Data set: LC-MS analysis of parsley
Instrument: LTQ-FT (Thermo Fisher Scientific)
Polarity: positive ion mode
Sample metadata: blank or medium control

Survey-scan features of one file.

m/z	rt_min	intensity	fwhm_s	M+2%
650.0093	72.29	4.7e3	13	-
1381.2736	72.37	7.1e3	22	-
736.7090	72.44	6.2e3	29	-
359.2612	72.44	5.1e3	35	-
581.5974	72.48	9.8e3	10	-
445.2333	72.48	7.1e3	40	-
419.2257	72.55	8.2e3	38	-
426.1392	72.55	4.5e3	40	-
1105.0624	72.58	6.5e3	28	-
387.1735	72.58	6.3e3	23	-
404.2142	72.58	4.8e3	23	-
474.2487	72.58	4.5e3	36	-
387.1674	72.58	4.2e3	15	-
1227.8328	72.58	4.2e3	17	-
489.2272	72.62	9.3e3	19	-
613.9367	72.62	7.2e3	21	-
1004.6075	72.62	4.7e3	26	-
250.2093	72.65	8.8e3	17	-
652.4057	72.65	6.4e3	25	-
267.1227	72.65	5.4e3	15	-
404.1931	72.65	4.8e3	23	-
487.2440	72.65	4.5e3	25	-
480.4810	72.69	6.7e3	11	-
330.3366	72.69	4.6e3	9	-
653.4089	72.69	4.5e3	17	-
410.1654	72.76	6.3e3	35	-
589.3220	72.76	4.5e3	21	-
480.4554	72.79	5.4e3	10	-
341.2505	72.83	8.8e3	25	-
650.0600	72.83	7.8e3	10	-
327.2712	72.86	9.5e3	70	-
850.0368	72.86	5.5e3	34	-
606.3486	72.86	5.0e3	17	-
324.2069	73.00	7.8e3	20	-
425.0374	73.00	6.4e3	8	-
356.4861	73.03	7.0e3	10	-
286.3102	73.03	5.8e3	18	-
334.8813	73.13	8.4e3	10	-
253.0947	73.16	9.8e3	21	-
255.0963	73.16	5.2e3	12	-
381.0660	73.23	9.5e3	33	-
253.5612	73.29	9.6e3	12	-
253.0960	73.32	9.6e3	21	-
253.1123	73.32	6.3e3	19	-
253.0528	73.32	6.0e3	16	-
253.0301	73.32	5.6e3	12	-
253.0937	73.36	9.9e3	29	-
253.0974	73.36	9.7e3	14	-
180.2904	73.39	1.0e4	14	-
253.0753	73.39	8.1e3	22	-
253.0711	73.39	7.9e3	23	-
381.0716	73.49	8.4e3	8	-
394.6671	73.49	7.0e3	12	-
381.3110	73.62	6.2e3	18	-
262.1435	73.62	5.3e3	8	-
512.2726	73.71	6.6e3	8	-
690.6680	73.75	7.9e3	33	-
324.2069	73.78	9.7e3	84	-
271.1880	73.82	4.4e3	21	-
267.2359	73.89	4.9e3	30	-
392.2875	73.92	4.3e3	13	-
789.3311	73.92	4.2e3	29	-
613.9393	73.96	8.5e3	19	-
526.2431	73.99	1.0e4	8	-
650.0189	74.16	8.9e3	26	-
526.2012	74.20	9.0e3	17	-
613.8978	74.20	6.4e3	22	-
552.5110	74.20	6.0e3	9	-
359.2611	74.20	5.9e3	47	-
1105.0082	74.27	4.8e3	20	-
404.2066	74.31	7.0e3	32	-
480.4537	74.35	5.7e3	26	-
442.0335	74.38	4.6e3	17	-
613.9047	74.42	6.0e3	17	-
526.2256	74.45	9.0e3	24	-
505.1642	74.45	4.3e3	10	-
392.2875	74.49	5.3e3	47	-
359.2611	74.52	5.6e3	19	-
453.3686	74.52	5.2e3	19	-
581.6275	74.56	6.2e3	11	-
526.2359	74.56	5.1e3	9	-
581.6130	74.59	7.8e3	41	-
480.4914	74.59	4.5e3	267	-
552.5233	74.67	4.7e3	18	-
480.4551	74.74	6.6e3	33	-
552.5240	74.78	5.4e3	33	-
581.6036	74.81	9.4e3	41	-
613.9134	74.81	6.8e3	37	-
736.6927	74.81	5.9e3	37	-
526.2298	74.85	5.6e3	11	-
650.0259	74.89	8.6e3	41	-
1381.2545	74.89	6.4e3	35	-
381.3111	74.89	5.8e3	20	-
690.6525	74.89	5.6e3	33	-
850.0289	74.89	4.3e3	33	-
526.2162	74.92	8.8e3	61	-
480.4593	74.92	6.3e3	26	-
442.0235	74.92	4.5e3	86	-
392.2875	74.99	4.8e3	17	-
603.3375	75.07	8.7e3	22	-
359.2611	75.07	6.7e3	30	-
1105.0188	75.07	5.3e3	37	-
1381.2131	75.14	6.0e3	13	-
402.3576	75.14	5.6e3	18	-
736.6749	75.18	5.6e3	20	-
526.2038	75.21	7.3e3	19	-
581.5932	75.25	8.3e3	13	-
480.4479	75.25	5.8e3	28	-
613.9010	75.25	5.6e3	20	-
552.5113	75.25	4.5e3	24	-
581.5852	75.32	7.9e3	24	-
581.5762	75.36	7.6e3	11	-
526.2193	75.43	9.2e3	11	-
650.0307	75.43	9.0e3	19	-
359.2611	75.43	6.6e3	28	-
613.9180	75.43	6.6e3	22	-
480.4627	75.43	6.2e3	17	-
690.6576	75.43	5.7e3	28	-
442.0257	75.43	4.2e3	15	-
581.6033	75.46	9.5e3	17	-
254.0892	75.50	8.6e3	33	-
581.6111	75.54	8.2e3	24	-
316.2845	75.57	6.8e3	22	-
526.1917	75.61	5.8e3	13	-
581.5790	75.61	5.2e3	17	-
649.9976	75.61	4.5e3	17	-
526.1828	75.68	8.4e3	15	-
736.6478	75.68	6.0e3	15	-
1381.2169	75.72	6.0e3	13	-
581.5870	75.76	9.1e3	11	-
526.1982	75.76	7.7e3	11	-
650.0093	75.76	7.3e3	26	-
613.8964	75.76	5.6e3	15	-
690.6317	75.76	5.4e3	20	-
552.5093	75.76	4.3e3	19	-
613.9153	75.86	5.9e3	11	-
581.6001	75.90	8.6e3	18	-
526.2106	75.90	7.9e3	43	-
650.0213	75.90	7.7e3	18	-
736.6883	75.90	6.2e3	65	-
1381.2472	75.90	6.2e3	26	-
480.4538	75.90	6.1e3	48	-
581.6088	75.97	6.8e3	30	-
480.4607	75.97	5.1e3	48	-
613.9077	76.01	5.7e3	57	-
581.6230	76.08	8.9e3	11	-
526.2313	76.08	7.9e3	13	-
254.0892	76.08	7.0e3	11	-
480.4721	76.08	6.1e3	11	-
480.4653	76.12	4.8e3	9	-
736.7028	76.12	4.2e3	15	-
392.2875	76.15	4.7e3	68	-
332.3311	76.19	5.9e3	13	-
690.6445	76.19	5.2e3	37	-
480.4438	76.26	6.0e3	17	-
581.5890	76.30	7.3e3	11	-
1105.0001	76.30	4.5e3	13	-
526.1963	76.33	8.2e3	15	-
613.8942	76.33	6.9e3	13	-
736.6692	76.33	5.9e3	9	-
480.4381	76.33	5.8e3	11	-
526.1887	76.37	4.6e3	13	-
581.6172	76.41	8.2e3	18	-
480.4670	76.41	6.2e3	26	-
552.5353	76.41	4.4e3	15	-
526.2156	76.44	7.9e3	20	-
581.6047	76.48	7.9e3	20	-
650.0308	76.48	7.3e3	20	-
254.0892	76.48	6.0e3	24	-
613.9151	76.48	5.4e3	24	-
690.6522	76.48	4.7e3	13	-
359.2611	76.52	6.1e3	72	-
480.4558	76.52	4.9e3	20	-
1105.0216	76.52	4.3e3	20	-
480.4594	76.55	4.7e3	15	-
650.0444	76.63	5.4e3	17	-
372.3471	76.66	4.7e3	15	-
613.8954	76.73	4.8e3	24	-
613.8853	76.77	6.5e3	9	-
480.4364	76.77	6.4e3	17	-
736.6614	76.77	6.0e3	17	-
480.4255	76.84	5.7e3	20	-
420.2591	76.84	4.5e3	152	-
526.1724	76.88	5.1e3	17	-
581.5559	76.88	4.8e3	11	-
649.9703	76.88	4.4e3	15	-
324.2070	77.03	7.7e3	15	-
392.2874	77.03	4.2e3	22	-
327.0079	77.06	9.5e3	20	98
736.6634	77.06	5.1e3	13	-
690.6229	77.06	4.6e3	20	-
526.1948	77.10	7.0e3	13	-
329.2869	77.10	4.3e3	86	-
480.4536	77.13	7.4e3	24	-
316.2845	77.13	7.2e3	9	-
526.2318	77.17	4.3e3	13	-
480.4632	77.17	4.2e3	27	-
284.3311	77.21	7.7e3	18	-
850.0172	77.21	4.7e3	31	-
581.5840	77.37	9.9e3	23	-
324.2070	77.37	8.3e3	16	-
650.0038	77.37	7.9e3	38	-
1104.9938	77.37	5.4e3	18	-
581.5954	77.40	9.3e3	29	-
526.2087	77.40	7.7e3	14	-
690.6445	77.40	5.8e3	40	-
552.5171	77.40	5.6e3	58	-
526.2011	77.47	8.6e3	34	-
650.0164	77.47	8.6e3	66	-
324.2069	77.51	7.3e3	9	-
480.4419	77.51	6.3e3	23	-
480.4615	77.58	4.8e3	13	-
581.6114	77.62	8.4e3	13	-
736.7048	77.62	5.4e3	15	-
1381.2347	77.66	6.0e3	80	-
736.6823	77.69	5.7e3	49	-
690.6349	77.69	5.5e3	47	-
581.5646	77.73	6.3e3	11	-
480.4490	77.81	6.2e3	42	-
392.2876	77.81	4.6e3	45	-
442.0167	77.81	4.2e3	66	-
581.6060	77.95	9.6e3	15	-
526.2165	77.95	9.1e3	15	-
650.0288	77.95	8.5e3	20	-
613.9173	77.95	6.2e3	22	-
736.6966	77.95	5.2e3	15	-
359.2611	77.99	7.0e3	86	-
480.4604	77.99	5.4e3	15	-
1105.0154	77.99	4.7e3	24	-
552.5291	77.99	4.5e3	42	-
613.8843	78.06	5.2e3	11	-
690.6147	78.06	4.8e3	11	-
581.5987	78.13	9.7e3	15	-
526.2079	78.13	8.5e3	15	-
392.2875	78.17	4.6e3	29	-
581.6168	78.28	7.7e3	9	-
736.7084	78.28	5.0e3	11	-
480.4667	78.28	5.0e3	13	-
613.9284	78.28	4.7e3	11	-
1105.0471	78.28	4.3e3	11	-
581.5821	78.46	6.8e3	24	-
650.0057	78.46	6.2e3	24	-
526.1938	78.46	6.1e3	13	-
480.4406	78.46	4.6e3	22	-
287.2216	78.46	4.2e3	29	-
649.9945	78.50	4.4e3	13	-
314.3416	78.57	7.3e3	11	-
359.2611	78.57	6.6e3	24	-
392.2876	78.61	5.2e3	33	-
1381.2345	78.69	5.8e3	15	-
552.5138	78.69	5.0e3	37	-
442.0161	78.69	4.5e3	62	-
650.0150	78.72	8.3e3	24	-
613.9042	78.72	6.3e3	35	-
480.4503	78.72	6.2e3	24	-
1105.0007	78.76	4.8e3	29	-
381.2431	78.83	4.3e3	81	-
581.6075	78.87	8.3e3	11	-
526.2175	78.87	7.3e3	15	-
613.9162	78.87	5.7e3	13	-
480.4605	78.87	5.5e3	13	-
324.2070	78.90	9.3e3	115	-
650.0216	78.90	8.6e3	53	-
369.3839	78.90	7.2e3	18	-
502.2988	78.90	4.4e3	22	-
480.4395	79.01	6.8e3	11	-
552.5085	79.01	5.9e3	53	-
690.6257	79.01	4.9e3	22	-
442.0055	79.01	4.5e3	13	-
526.2096	79.05	9.3e3	35	-
480.4520	79.05	7.2e3	18	-
552.5198	79.05	5.2e3	75	-
850.0137	79.05	4.4e3	59	-
690.6465	79.09	5.9e3	49	-
392.2875	79.09	4.3e3	20	-
359.2612	79.13	7.0e3	53	-
1381.2428	79.13	6.2e3	29	-
736.6887	79.13	6.0e3	31	-
328.2746	79.13	4.7e3	22	-
442.0167	79.13	4.2e3	13	-
526.1830	79.20	5.5e3	15	-
476.2853	79.24	4.3e3	57	-
581.6131	79.27	6.7e3	20	-
650.0361	79.27	5.9e3	18	-
452.2490	79.27	5.7e3	33	-
526.2231	79.27	5.6e3	13	-
392.2876	79.27	5.1e3	38	-
613.9248	79.27	4.6e3	20	-
581.5869	79.35	9.6e3	27	-
480.4531	79.38	6.1e3	33	-
1381.2208	79.42	6.1e3	27	-
436.2540	79.46	4.5e3	113	-
480.4458	79.49	5.0e3	38	-
329.2869	79.49	4.6e3	29	-
526.1914	79.57	7.6e3	22	-
480.4393	79.57	6.8e3	51	-
324.2069	79.64	9.1e3	40	-
649.9955	79.64	9.0e3	24	-
736.6583	79.64	6.3e3	20	-
581.5734	79.68	9.6e3	20	-
526.1830	79.68	8.5e3	13	-
480.4303	79.68	6.2e3	15	-
613.8863	79.68	6.0e3	26	-
326.3779	79.75	4.2e3	13	-
332.2795	79.83	8.0e3	20	-
581.5898	79.83	7.6e3	20	-
526.2010	79.83	7.1e3	15	-
1104.9998	79.86	4.6e3	15	-
526.2117	79.97	9.8e3	13	-
480.4602	79.97	7.1e3	9	-
736.6894	79.97	5.8e3	13	-
1381.2569	79.97	5.2e3	22	-
552.5265	79.97	5.0e3	13	-
376.3058	80.01	7.1e3	20	-
581.6243	80.08	6.3e3	20	-
526.2330	80.08	5.7e3	15	-
526.2271	80.08	5.5e3	24	-
613.9360	80.08	4.4e3	18	-
480.4628	80.16	5.6e3	13	-
650.0384	80.19	6.3e3	15	-
329.2870	80.19	5.7e3	46	-
332.2795	80.30	9.3e3	38	-
392.2876	80.34	4.7e3	40	-
650.0174	80.38	8.1e3	22	-
526.2036	80.38	7.9e3	16	-
736.6790	80.38	6.0e3	20	-
552.5136	80.38	4.9e3	26	-
613.8997	80.41	6.1e3	31	-
1381.2281	80.41	5.9e3	15	-
1104.9976	80.41	5.0e3	20	-
378.2120	80.45	6.1e3	16	-
581.5886	80.49	8.3e3	24	-
526.1949	80.49	7.5e3	13	-
690.6332	80.49	5.1e3	22	-
382.2952	80.49	4.9e3	22	-
526.2138	80.53	7.4e3	20	-
480.4603	80.53	5.7e3	18	-
376.3057	80.56	9.1e3	24	-
526.2060	80.56	6.9e3	13	-
392.2876	80.56	4.5e3	40	-
378.2121	80.60	5.4e3	27	-
430.3890	80.63	5.0e3	15	-
581.5642	80.67	9.1e3	9	-
488.3006	80.67	5.8e3	129	-
581.5804	80.71	9.0e3	24	-
532.3550	80.71	4.3e3	86	-
480.4418	80.74	7.1e3	7	-
736.6629	80.74	5.8e3	20	-
552.5032	80.74	5.0e3	24	-
849.9901	80.74	4.4e3	20	-
512.2724	80.78	9.0e3	11	-
649.9900	80.78	8.0e3	29	-
471.2460	80.78	7.3e3	13	-
526.1872	80.78	7.0e3	13	-
613.8822	80.78	5.3e3	16	-
329.2870	80.82	6.2e3	49	-
650.0114	80.86	7.2e3	13	-
253.0859	80.86	7.0e3	38	-
505.3271	80.89	5.1e3	133	-
526.1893	80.93	6.2e3	11	-
581.5677	80.97	8.6e3	20	-
736.6459	80.97	6.3e3	27	-
1381.1675	80.97	6.1e3	29	-
480.4264	80.97	5.9e3	33	-
613.8751	80.97	5.7e3	13	-
436.2541	80.97	4.8e3	206	-
1104.9500	80.97	4.7e3	29	-
552.4896	80.97	4.5e3	18	-
849.9713	80.97	4.2e3	27	-
526.1733	81.00	8.8e3	13	-
649.9779	81.00	8.4e3	16	-
613.8666	81.00	6.4e3	18	-
736.6312	81.00	6.3e3	13	-
480.4198	81.00	6.2e3	13	-
690.5958	81.00	5.8e3	11	-
441.9870	81.00	4.9e3	11	-
552.4808	81.00	4.9e3	13	-
1104.9272	81.00	4.3e3	15	-
849.9538	81.00	4.3e3	13	-
581.5579	81.04	9.4e3	11	-
345.2819	81.11	1.0e4	202	-
581.5479	81.11	7.1e3	20	-
649.9631	81.11	6.2e3	18	-
512.2727	81.11	4.7e3	31	-
649.9907	81.30	6.5e3	13	-
480.4330	81.30	4.8e3	60	-
581.5839	81.34	9.0e3	27	-
650.0059	81.34	8.1e3	25	-
526.1974	81.34	7.9e3	20	-
1381.2221	81.34	6.2e3	33	-
613.8932	81.34	6.0e3	31	-
480.4423	81.34	6.0e3	20	-
736.6717	81.34	5.9e3	31	-
540.4259	81.41	7.8e3	16	-
736.6589	81.41	4.8e3	42	-
690.6394	81.52	6.1e3	24	-
329.2870	81.52	4.7e3	22	-
1104.9945	81.52	4.6e3	33	-
526.2192	81.56	7.6e3	18	-
480.4620	81.56	5.9e3	18	-
